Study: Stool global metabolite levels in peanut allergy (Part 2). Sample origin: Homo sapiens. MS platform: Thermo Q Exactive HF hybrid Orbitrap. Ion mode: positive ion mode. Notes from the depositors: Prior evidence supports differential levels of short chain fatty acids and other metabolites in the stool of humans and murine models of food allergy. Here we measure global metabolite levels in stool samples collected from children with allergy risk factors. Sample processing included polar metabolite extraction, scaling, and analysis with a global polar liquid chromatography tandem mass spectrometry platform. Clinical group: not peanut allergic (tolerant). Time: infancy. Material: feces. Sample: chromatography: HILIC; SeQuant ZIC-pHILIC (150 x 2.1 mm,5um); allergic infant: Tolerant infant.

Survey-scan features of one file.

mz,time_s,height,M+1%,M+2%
387.1193,632,1.9e5,-,-
369.1133,632,1.8e5,-,-
287.1251,632,1.6e5,-,-
368.0628,632,1.5e5,29,80
341.1342,632,1.4e5,-,-
178.0714,632,1.2e5,-,-
159.0769,632,9.1e4,-,-
319.0911,634,3.0e5,23,-
216.0872,634,2.5e5,-,-
384.2608,634,2.2e5,19,-
111.0446,634,1.6e5,-,-
266.1223,634,1.5e5,-,-
188.0922,634,1.4e5,-,-
258.1088,634,1.2e5,-,-
305.1520,634,9.7e4,-,-
129.0551,635,6.2e5,-,-
189.0762,635,4.8e5,-,-
306.1534,635,4.7e5,10,-
351.1569,635,4.0e5,14,-
351.1598,635,3.9e5,14,-
346.1956,635,2.4e5,17,-
152.1287,635,2.3e5,-,-
104.0906,635,1.9e5,-,-
387.1238,635,1.8e5,-,-
368.0594,635,1.8e5,24,69
171.0657,635,1.7e5,-,-
369.1168,635,1.6e5,-,-
177.0875,635,1.3e5,-,-
188.1034,635,1.2e5,-,-
220.1188,635,1.1e5,-,-
178.1080,635,1.0e5,-,-
279.1025,635,9.0e4,18,-
180.1602,635,8.7e4,-,-
166.0539,635,8.7e4,-,-
211.0582,636,6.2e5,9,-
306.1560,636,4.2e5,11,-
436.2424,636,3.3e5,-,-
104.0523,636,2.2e5,-,-
153.0411,636,1.7e5,-,-
279.0996,636,1.1e5,14,-
239.1385,638,1.8e5,-,-
346.1990,638,1.4e5,-,-
187.1081,638,1.1e5,-,-
241.1287,638,9.5e4,-,-
239.1400,639,1.9e5,-,-
207.0977,639,1.5e5,-,-
231.0986,639,1.1e5,-,-
148.0973,640,2.9e5,-,-
203.1033,640,1.8e5,-,-
484.2379,640,1.6e5,31,-
247.1297,642,2.6e5,-,-
146.9808,642,1.4e5,-,-
226.1183,642,8.9e4,-,-
209.6187,643,5.4e5,-,-
436.2383,643,4.0e5,22,-
218.6240,643,3.8e5,17,-
286.1385,643,3.1e5,-,-
217.1551,643,2.9e5,-,-
208.0646,643,2.2e5,-,-
117.0745,643,2.0e5,-,-
150.0587,643,1.7e5,-,-
204.1431,643,1.2e5,-,-
484.2438,643,1.2e5,39,-
173.0928,643,1.2e5,-,-
247.1390,643,1.2e5,-,-
219.0985,643,1.1e5,-,-
228.0990,643,9.0e4,-,-
789.2227,643,8.9e4,-,-
182.0820,643,8.7e4,-,-
234.0976,644,5.2e5,-,-
142.0742,644,1.2e5,-,-
229.0555,644,9.7e4,-,-
213.0987,646,5.1e5,-,-
250.1276,646,3.8e5,9,-
309.1305,646,3.2e5,14,-
190.0714,646,3.2e5,-,-
234.0779,646,2.9e5,-,-
100.0763,646,2.0e5,-,-
222.0976,646,1.7e5,-,-
166.0867,646,1.3e5,-,-
274.0911,646,1.3e5,-,-
274.1858,646,1.3e5,-,-
253.1099,646,1.2e5,-,-
220.0644,646,1.2e5,-,-
162.1129,647,6.9e5,-,-
248.0949,647,6.7e5,8,-
162.0766,647,4.1e5,-,-
309.1278,647,3.6e5,13,-
218.6245,647,3.2e5,20,-
150.0589,647,2.5e5,-,-
163.1332,647,2.1e5,-,-
395.1827,647,1.8e5,-,-
218.1016,647,1.2e5,-,-
161.0925,647,1.1e5,-,-
97.9920,647,1.1e5,-,-
274.1885,647,9.5e4,-,-
203.0530,648,5.9e5,-,-
180.0870,648,3.9e5,-,-
250.1295,648,3.3e5,11,-
234.0763,648,2.6e5,-,-
217.1556,648,2.2e5,-,-
246.1800,648,1.3e5,-,-
198.0976,649,5.6e5,-,-
237.1152,649,2.1e5,-,-
146.9807,649,1.6e5,-,-
222.0983,649,1.2e5,-,-
251.1226,649,1.0e5,-,-
144.9826,652,4.6e5,-,-
132.0378,652,1.9e5,-,-
132.0930,652,1.8e5,-,-
360.1485,652,1.4e5,-,-
169.0976,652,1.2e5,-,-
256.0293,652,1.2e5,-,-
204.0876,653,3.9e5,-,-
230.1319,653,2.6e5,-,-
235.0735,653,2.1e5,-,-
358.1624,653,2.0e5,-,-
171.1496,653,1.8e5,-,-
368.1538,653,1.7e5,-,-
225.1171,653,1.6e5,-,-
395.1868,653,1.5e5,40,-
510.2086,653,1.4e5,24,-
164.0674,653,1.2e5,-,-
180.1596,653,1.1e5,-,-
144.0657,653,9.3e4,-,-
251.1251,653,8.7e4,-,-
107.0659,655,2.4e5,-,-
510.2030,655,2.0e5,17,-
202.0699,655,1.8e5,-,-
95.0611,655,1.8e5,-,-
218.1032,655,1.7e5,-,-
824.6402,655,1.6e5,-,-
82.0532,655,1.2e5,-,-
78.0678,655,1.0e5,-,-
139.0183,656,5.1e5,-,-
226.0708,656,4.2e5,-,-
234.0982,656,3.4e5,-,-
120.0895,656,2.7e5,-,-
114.0556,656,2.5e5,-,-
206.1033,656,2.1e5,-,-
330.1410,656,1.9e5,-,-
358.1593,656,1.8e5,-,-
256.0319,656,1.8e5,-,-
202.0718,656,1.6e5,-,-
108.0562,656,1.4e5,-,-
162.5997,656,1.4e5,-,-
93.0452,656,1.2e5,-,-
112.0875,656,1.2e5,-,-
124.0729,656,9.1e4,-,-
235.0757,658,2.7e5,-,-
187.0698,658,2.3e5,-,-
155.6144,658,2.1e5,-,-
120.0426,658,2.0e5,-,-
156.5408,658,1.6e5,-,-
209.0913,658,1.6e5,-,-
333.1269,658,1.5e5,-,-
256.0804,658,1.0e5,-,-
185.1650,658,1.0e5,-,-
226.0722,659,4.9e5,-,-
152.1285,659,2.7e5,-,-
114.0553,659,2.7e5,-,-
300.3378,659,2.2e5,-,-
330.1377,659,2.2e5,-,-
228.1091,659,1.7e5,-,-
200.0675,659,1.5e5,-,-
206.0479,659,1.4e5,-,-
68.0502,659,1.3e5,-,-
824.9757,659,1.2e5,-,-
155.6506,659,1.0e5,-,-
384.1881,659,9.9e4,-,-
132.0939,661,5.1e5,-,-
311.1447,661,3.8e5,-,-
191.0777,661,2.0e5,-,-
354.2830,661,1.7e5,-,-
118.0796,663,3.8e5,-,-
111.0558,663,2.9e5,-,-
311.1476,663,2.2e5,-,-
156.0408,664,6.7e5,-,-
154.0593,664,3.9e5,-,-
87.0797,664,2.0e5,-,-
271.0734,664,1.8e5,-,-
146.9807,664,1.5e5,-,-
228.1069,664,1.3e5,-,-
131.7181,666,5.3e5,-,-
178.0714,666,3.5e5,-,-
113.1078,666,3.1e5,-,-
128.0707,666,2.4e5,-,-
72.0561,666,2.3e5,-,-
123.0408,666,1.7e5,-,-
107.8728,666,1.5e5,-,-
77.9369,666,9.2e4,-,-
300.3444,667,2.6e5,-,-
155.1545,667,2.0e5,-,-
77.9400,667,1.7e5,-,-
448.2028,668,3.2e5,-,-
351.0335,668,2.6e5,-,-
171.1134,668,2.4e5,-,-
269.0640,668,2.1e5,-,-
187.0704,668,2.0e5,-,-
259.1121,668,2.0e5,-,-
